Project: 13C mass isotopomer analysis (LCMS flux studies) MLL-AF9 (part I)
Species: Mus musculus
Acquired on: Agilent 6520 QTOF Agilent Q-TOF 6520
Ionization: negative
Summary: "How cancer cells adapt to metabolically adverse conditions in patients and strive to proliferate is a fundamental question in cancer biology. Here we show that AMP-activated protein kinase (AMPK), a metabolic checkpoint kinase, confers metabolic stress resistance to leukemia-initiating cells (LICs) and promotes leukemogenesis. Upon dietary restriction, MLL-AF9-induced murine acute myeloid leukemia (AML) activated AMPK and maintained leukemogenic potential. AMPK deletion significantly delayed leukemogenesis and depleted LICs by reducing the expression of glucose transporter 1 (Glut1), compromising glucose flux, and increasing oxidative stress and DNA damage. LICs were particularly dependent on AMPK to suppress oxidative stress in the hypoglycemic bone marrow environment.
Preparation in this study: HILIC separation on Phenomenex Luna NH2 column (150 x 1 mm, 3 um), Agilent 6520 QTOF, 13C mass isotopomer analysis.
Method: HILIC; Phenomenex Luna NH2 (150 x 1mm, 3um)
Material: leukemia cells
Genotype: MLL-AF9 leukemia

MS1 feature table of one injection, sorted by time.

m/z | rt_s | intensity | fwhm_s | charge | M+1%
171.138 | 1913 | 1.7e3 | 82 | - | -
249.975 | 1913 | 1.5e3 | 18 | - | -
293.175 | 1914 | 1.4e3 | 31 | - | -
870.618 | 1914 | 1.3e3 | 78 | - | -
345.093 | 1916 | 2.1e3 | 7 | - | -
445.230 | 1916 | 1.5e3 | 35 | - | -
601.444 | 1916 | 1.5e3 | 85 | - | -
525.141 | 1916 | 1.3e3 | 49 | - | -
824.572 | 1917 | 1.9e3 | 6 | 1 | 32
423.092 | 1917 | 1.5e3 | 171 | - | -
708.601 | 1917 | 1.5e3 | 50 | - | -
1028.362 | 1917 | 1.3e3 | 60 | - | -
727.541 | 1918 | 2.0e3 | 106 | - | -
330.080 | 1919 | 1.5e3 | 99 | - | -
176.044 | 1919 | 1.3e3 | 135 | - | -
208.934 | 1920 | 1.8e3 | 28 | - | -
599.444 | 1921 | 2.8e3 | 100 | - | -
517.148 | 1921 | 2.2e3 | 173 | - | -
249.973 | 1921 | 1.6e3 | 64 | - | -
702.530 | 1922 | 2.1e3 | 26 | - | -
688.604 | 1923 | 1.4e3 | 57 | - | -
518.275 | 1924 | 1.8e3 | 9 | - | -
311.165 | 1924 | 1.7e3 | 21 | - | -
729.539 | 1924 | 1.5e3 | 56 | - | -
465.146 | 1925 | 4.5e3 | 43 | - | -
776.565 | 1926 | 1.7e3 | 184 | - | -
834.632 | 1926 | 1.3e3 | 32 | - | -
248.042 | 1926 | 1.3e3 | 12 | - | -
702.518 | 1927 | 1.7e3 | 10 | - | -
311.167 | 1927 | 1.7e3 | 32 | - | -
714.189 | 1927 | 1.3e3 | 63 | - | -
642.591 | 1929 | 2.0e3 | 64 | - | -
271.151 | 1929 | 1.3e3 | 9 | - | -
316.060 | 1929 | 1.2e3 | 30 | - | -
329.092 | 1930 | 2.0e3 | 96 | - | -
271.157 | 1930 | 1.4e3 | 22 | - | -
444.235 | 1930 | 1.4e3 | 21 | - | -
769.543 | 1930 | 1.3e3 | 13 | - | -
516.153 | 1931 | 1.6e3 | 154 | - | -
345.088 | 1932 | 3.1e3 | 147 | - | -
